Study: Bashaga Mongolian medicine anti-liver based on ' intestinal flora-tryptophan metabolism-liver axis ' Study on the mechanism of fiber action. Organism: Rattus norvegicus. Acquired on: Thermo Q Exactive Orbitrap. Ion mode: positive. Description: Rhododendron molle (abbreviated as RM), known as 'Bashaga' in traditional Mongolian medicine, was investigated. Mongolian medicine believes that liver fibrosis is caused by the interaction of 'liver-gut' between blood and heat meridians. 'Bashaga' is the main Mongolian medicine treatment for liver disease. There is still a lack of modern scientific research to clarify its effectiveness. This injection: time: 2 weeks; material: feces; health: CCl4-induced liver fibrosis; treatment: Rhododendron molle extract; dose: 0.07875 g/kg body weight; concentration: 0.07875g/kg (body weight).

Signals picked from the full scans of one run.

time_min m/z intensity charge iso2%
3.22 154.984 2.1e5 - -
3.22 166.983 2.1e5 - -
3.22 371.316 1.7e5 - -
3.22 141.091 1.7e5 - -
3.22 368.218 1.7e5 - -
3.22 285.099 1.6e5 - -
3.22 326.207 1.5e5 - -
3.22 132.081 1.5e5 - -
3.25 245.186 1.8e6 1 -
3.25 286.144 7.1e5 - -
3.25 161.107 6.0e5 - -
3.25 247.108 5.6e5 - -
3.25 285.123 3.9e5 - -
3.25 321.145 3.3e5 - -
3.25 232.155 3.1e5 - -
3.25 324.192 3.0e5 - -
3.25 349.176 2.7e5 - -
3.29 278.196 1.5e6 1 -
3.29 302.197 7.0e5 - -
3.29 308.243 3.5e5 - -
3.29 402.234 3.2e5 - -
3.29 333.144 1.9e5 - -
3.36 365.232 2.0e6 - -
3.36 230.043 1.8e6 - -
3.36 307.985 1.7e6 - -
3.36 134.060 1.5e6 - -
3.36 275.139 1.4e6 - -
3.36 476.307 1.3e6 - -
3.36 161.047 1.2e6 - -
3.36 344.033 9.4e5 - -
3.36 173.539 9.0e5 - -
3.36 214.086 8.0e5 - -
3.36 349.012 7.3e5 - -
3.36 148.039 6.6e5 - -
3.36 287.034 5.5e5 - -
3.36 306.181 4.8e5 - -
3.36 257.001 4.8e5 - -
3.36 446.260 4.6e5 - -
3.36 355.223 4.4e5 - -
3.36 262.119 4.1e5 - -
3.36 283.201 4.0e5 - -
3.36 313.163 3.3e5 - -
3.36 342.202 3.2e5 - -
3.36 207.053 3.1e5 - -
3.36 248.139 3.1e5 - -
3.36 316.223 3.0e5 - -
3.36 330.239 2.6e5 - -
3.36 359.229 2.3e5 - -
3.36 247.144 2.2e5 - -
3.36 137.988 2.2e5 - -
3.36 429.202 1.9e5 - -
3.36 430.300 1.8e5 - -
3.40 231.113 2.3e6 - -
3.40 279.171 1.9e6 - -
3.40 459.213 1.2e6 - -
3.40 158.097 1.2e6 - -
3.40 411.287 1.1e6 - -
3.40 138.055 9.7e5 - -
3.40 114.092 9.4e5 - -
3.40 225.149 9.1e5 - -
3.40 354.145 8.0e5 - -
3.40 155.991 8.0e5 - -
3.40 375.192 7.0e5 - -
3.40 207.138 6.9e5 - -
3.40 315.168 6.2e5 - -
3.40 161.133 5.0e5 - -
3.40 311.146 4.7e5 - -
3.40 153.994 3.9e5 - -
3.40 322.201 3.9e5 - -
3.40 184.003 3.4e5 - -
3.40 333.243 3.1e5 - -
3.40 436.223 2.9e5 - -
3.40 336.192 2.7e5 - -
3.40 289.155 2.6e5 - -
3.40 323.197 2.6e5 - -
3.40 337.212 2.3e5 - -
3.40 178.050 2.3e5 - -
3.40 154.996 2.2e5 - -
3.40 103.508 2.1e5 - -
3.43 165.983 2.0e6 - -
3.43 171.993 1.7e6 - -
3.43 333.133 1.2e6 - -
3.43 115.964 7.2e5 - -
3.43 138.995 6.0e5 - -
3.43 166.991 4.9e5 - -
3.43 409.271 4.1e5 - -
3.43 138.480 4.1e5 - -
3.43 167.999 3.7e5 - -
3.43 234.149 3.0e5 - -
3.43 155.987 2.5e5 - -
3.43 108.023 2.4e5 - -
3.43 113.017 2.3e5 - -
3.43 366.202 2.1e5 - -
3.47 306.191 1.6e6 - -
3.47 243.123 4.7e5 - -
3.47 283.116 3.8e5 - -
3.47 482.287 2.7e5 - -
3.47 213.983 2.0e5 - -
3.50 326.105 2.3e6 - -
3.50 118.066 1.7e6 - -
3.50 235.169 1.4e6 1 -
3.50 267.121 1.3e6 - -
3.50 336.238 1.0e6 - -
3.50 475.339 4.9e5 - -
3.50 637.287 4.8e5 - -
3.50 253.180 4.4e5 - -
3.50 466.292 4.3e5 - -
3.50 282.134 4.1e5 - -
3.50 366.237 4.0e5 - -
3.50 254.048 3.5e5 - -
3.50 121.029 1.4e5 - -
3.54 213.149 2.3e6 - -
3.54 437.171 2.3e6 - -
3.54 209.117 2.2e6 - -
3.54 121.102 2.1e6 - -
3.54 484.302 1.1e6 1 -
3.54 196.017 1.1e6 - -
3.54 177.128 1.1e6 - -
3.54 144.175 1.0e6 - -
3.54 181.122 1.0e6 - -
3.54 251.164 9.0e5 - -
3.54 462.288 8.3e5 - -
3.54 566.427 7.8e5 - -
3.54 269.175 7.8e5 - -
3.54 150.059 5.0e5 - -
3.54 197.081 4.6e5 - -
3.54 588.409 4.2e5 - -
3.54 405.225 3.8e5 - -
3.54 245.139 3.1e5 - -
3.54 164.115 3.1e5 - -
3.54 102.092 1.8e5 - -
3.54 529.208 1.8e5 - -
3.54 351.191 1.7e5 - -
3.57 679.511 2.3e6 1 -
3.57 701.493 1.5e6 1 -
3.57 242.154 1.5e6 1 -
3.57 109.023 1.4e6 - -
3.57 164.523 8.9e5 - -
3.57 165.542 5.9e5 - -
3.57 199.988 4.2e5 - -
3.57 192.977 2.8e5 - -
3.57 459.343 2.0e5 - -
3.61 509.886 1.9e6 2 -
3.61 792.595 1.8e6 1 -
3.61 814.577 1.6e6 1 -
3.61 128.050 1.4e6 - -
3.61 905.679 1.1e6 - -
3.61 174.055 1.1e6 - -
3.61 611.344 8.2e5 - -
3.61 147.117 6.6e5 - -
3.61 287.011 5.6e5 - -
3.61 302.565 4.5e5 - -
3.61 256.118 3.7e5 - -
3.61 221.081 3.7e5 - -
3.61 365.254 3.4e5 - -
3.61 286.238 3.3e5 - -
3.61 422.229 3.2e5 - -
3.61 387.237 2.9e5 - -
3.61 417.282 2.8e5 - -
3.65 211.133 2.0e6 - -
3.65 450.296 1.7e6 - -
3.65 133.101 1.4e6 - -
3.65 338.069 1.0e6 - -
3.65 179.107 1.0e6 - -
3.65 927.661 9.9e5 1 -
3.65 249.112 8.6e5 - -
3.65 225.112 7.8e5 - -
3.65 673.285 7.3e5 1 -
3.65 470.265 7.0e5 - -
3.65 330.264 6.9e5 - -
3.65 275.055 6.5e5 - -
3.65 209.154 6.5e5 - -
3.65 161.096 5.4e5 - -
3.65 429.118 5.3e5 - -
3.65 324.089 5.3e5 - -
3.65 227.164 4.7e5 - -
3.65 137.096 4.6e5 - -
3.65 163.148 4.6e5 - -
3.65 266.139 4.4e5 - -
3.65 191.070 4.3e5 - -
3.65 175.112 4.1e5 - -
3.65 315.123 4.0e5 - -
3.65 374.244 3.9e5 - -
3.65 401.287 3.8e5 - -
3.65 307.165 3.5e5 - -
3.65 155.070 3.3e5 - -
3.65 379.306 3.2e5 - -
3.65 131.534 3.1e5 - -
3.65 177.091 3.1e5 - -
3.65 429.247 2.4e5 - -
3.65 261.149 2.4e5 - -
3.65 195.102 2.3e5 - -
3.68 221.154 2.3e6 - -
3.68 205.159 2.1e6 - -
3.68 119.086 2.0e6 - -
3.68 349.237 1.9e6 1 -
3.68 145.101 1.8e6 - -
3.68 187.148 1.8e6 - -
3.68 231.138 1.7e6 - -
3.68 394.280 1.4e6 - -
3.68 415.318 1.3e6 1 -
3.68 131.086 9.4e5 - -
3.68 223.169 9.3e5 - -
3.68 158.191 8.8e5 - -
3.68 303.171 8.4e5 - -
3.68 346.259 8.3e5 - -
3.68 115.076 8.1e5 - -
3.68 249.076 7.8e5 - -
3.68 193.050 7.5e5 - -
3.68 161.133 6.8e5 - -
3.68 219.138 6.7e5 - -
3.68 265.144 5.9e5 - -
3.68 235.133 5.8e5 - -
3.68 165.091 5.7e5 - -
3.68 149.096 5.7e5 - -
3.68 446.294 5.6e5 - -
3.68 293.186 5.1e5 - -
3.68 255.159 5.1e5 - -
3.68 532.269 4.7e5 - -
3.68 285.170 4.7e5 - -
3.68 111.985 4.6e5 - -
3.68 521.395 3.8e5 - -
3.68 283.154 3.7e5 - -
3.68 191.143 3.7e5 - -
3.68 189.128 3.3e5 - -
3.68 117.070 3.2e5 - -
3.68 147.081 2.8e5 - -
3.68 145.065 2.8e5 - -
3.68 107.086 2.8e5 - -
3.68 157.101 2.8e5 - -
3.68 217.122 2.7e5 - -
3.68 293.138 2.5e5 - -
3.68 115.055 2.5e5 - -
3.68 667.297 2.1e5 - -
3.72 175.076 1.9e6 - -
3.72 191.082 1.7e6 - -
3.72 341.102 1.5e6 - -
3.72 165.074 1.4e6 - -
3.72 331.118 1.3e6 - -
3.72 237.149 8.1e5 - -
3.72 625.360 7.3e5 - -
3.72 361.165 7.0e5 - -
3.72 365.196 6.8e5 - -
3.72 390.285 6.3e5 - -
3.72 201.055 6.1e5 - -
3.72 435.286 5.5e5 - -
3.72 347.113 5.2e5 - -
3.72 271.097 4.4e5 - -
3.72 371.113 4.0e5 - -
3.72 177.164 3.6e5 - -
3.72 123.081 3.1e5 - -
3.72 415.267 3.0e5 - -
3.72 223.097 2.9e5 - -
3.72 214.217 2.8e5 - -
3.72 305.175 2.8e5 - -
3.72 271.154 2.8e5 - -
3.72 201.128 2.7e5 - -
3.72 105.070 2.6e5 - -
3.75 591.318 1.4e6 1 -
3.75 205.086 1.1e6 - -
3.75 416.337 8.2e5 - -
3.75 385.220 8.1e5 - -
3.75 253.144 6.2e5 - -
3.75 363.217 6.0e5 - -
3.75 325.201 4.9e5 - -
3.75 135.081 3.9e5 - -
3.75 496.306 3.5e5 - -
3.75 367.248 3.4e5 - -
3.75 409.220 3.3e5 - -
3.75 477.296 2.9e5 - -
3.75 347.186 2.9e5 - -
3.75 205.123 2.7e5 - -
3.75 329.211 2.7e5 - -
3.75 400.325 2.3e5 - -
3.75 345.227 2.0e5 - -
3.79 439.317 2.1e6 1 -
3.79 291.196 1.9e6 1 -
3.79 149.060 1.8e6 - -
3.79 426.064 1.3e6 - -
3.79 371.241 9.7e5 - -
3.79 383.205 9.2e5 - -
3.79 313.237 9.0e5 - -
3.79 208.097 8.8e5 - -
3.79 353.100 8.0e5 - -
3.79 195.066 8.0e5 - -
3.79 331.248 7.8e5 - -
3.79 432.297 6.6e5 - -
3.79 389.160 6.6e5 - -
3.79 182.081 6.5e5 - -
3.79 168.102 6.4e5 - -
3.79 448.280 6.4e5 - -
3.79 317.211 5.7e5 - -
3.79 349.259 5.6e5 - -
3.79 289.180 5.5e5 - -
3.79 345.243 5.5e5 - -
3.79 407.205 5.2e5 - -
3.79 297.169 4.7e5 - -
3.79 427.231 4.3e5 - -
3.79 385.127 4.2e5 - -
3.79 425.215 4.1e5 - -
3.79 355.248 3.9e5 - -
3.79 263.164 3.9e5 - -
3.79 277.144 2.8e5 - -
3.79 416.301 2.7e5 - -
3.79 337.163 2.7e5 - -
3.79 241.144 2.7e5 - -
3.79 165.128 2.5e5 - -
3.82 422.275 1.7e6 - -
3.82 177.055 1.5e6 - -
3.82 197.081 1.5e6 - -
3.82 205.550 1.2e6 - -
3.82 151.076 1.0e6 - -
3.82 413.251 8.0e5 - -
3.82 239.164 7.3e5 - -
3.82 359.149 6.9e5 - -
3.82 273.167 6.6e5 - -
3.82 123.044 5.8e5 - -
3.82 336.253 4.8e5 - -
3.82 635.260 4.4e5 - -
3.82 530.315 3.8e5 - -
3.82 167.107 3.6e5 - -
3.82 223.133 3.5e5 - -
3.82 339.179 3.3e5 - -
3.82 368.213 3.0e5 - -
3.82 343.211 2.3e5 - -
3.86 134.060 2.3e6 - -
3.86 137.060 1.7e6 - -
3.86 351.216 7.0e5 - -
3.86 472.245 6.6e5 - -
3.86 207.102 6.5e5 - -
3.86 273.221 6.1e5 - -
3.86 251.128 5.9e5 - -
3.86 345.134 5.8e5 - -
3.86 417.275 5.3e5 - -
3.86 436.269 4.2e5 - -
3.86 247.133 4.1e5 - -
3.86 621.292 4.0e5 - -
3.86 189.091 3.9e5 - -
3.86 153.091 3.7e5 - -
3.86 579.350 3.3e5 - -
3.86 375.217 2.6e5 - -
3.86 595.267 2.5e5 - -
3.86 297.221 2.4e5 - -
3.89 355.118 2.1e6 - -
3.89 311.222 1.9e6 - -
3.89 905.394 1.9e6 1 -
3.89 461.300 1.5e6 - -
3.89 494.311 1.5e6 1 -
3.89 243.088 1.5e6 - -
3.89 237.185 1.4e6 - -
3.89 883.412 1.2e6 1 -
3.89 429.095 1.2e6 - -
3.89 451.160 1.2e6 - -
3.89 473.142 1.0e6 - -
3.89 474.260 9.5e5 - -
3.89 476.300 9.5e5 - -
3.89 319.227 9.0e5 - -
3.89 163.075 8.1e5 - -
3.89 347.243 8.0e5 - -
3.89 329.232 6.9e5 - -
3.89 265.180 6.5e5 - -
3.89 463.305 5.1e5 - -
3.89 565.371 4.8e5 - -
3.89 281.175 4.5e5 - -
3.89 331.190 4.3e5 - -
3.89 341.195 4.3e5 - -
3.89 323.185 4.2e5 - -
3.89 125.096 4.2e5 - -
3.89 283.190 4.0e5 - -
3.89 133.065 3.8e5 - -
3.89 433.220 3.2e5 - -
3.89 466.327 3.0e5 - -
3.89 412.291 2.6e5 - -
3.89 581.367 2.5e5 - -
3.93 321.181 2.4e6 - -
3.93 421.149 2.2e6 - -
3.93 167.070 2.2e6 - -
3.93 443.131 2.0e6 - -
3.93 441.202 1.9e6 - -
3.93 299.092 1.8e6 - -
3.93 421.306 1.8e6 - -
3.93 422.229 1.6e6 - -
3.93 299.128 1.4e6 - -
3.93 653.307 1.2e6 - -
3.93 197.117 9.0e5 - -
3.93 419.291 8.8e5 - -
3.93 225.076 7.8e5 - -
3.93 467.276 7.4e5 - -
3.93 675.288 6.7e5 - -
3.93 229.144 6.4e5 - -
3.93 359.269 5.9e5 - -
3.93 477.321 4.5e5 - -
3.93 161.060 3.6e5 - -
3.93 269.137 3.3e5 - -
3.93 263.128 3.2e5 - -
3.93 387.144 3.2e5 - -
3.93 403.139 3.0e5 - -
3.93 107.050 2.9e5 - -
3.93 609.281 2.8e5 - -
3.93 455.279 2.6e5 - -
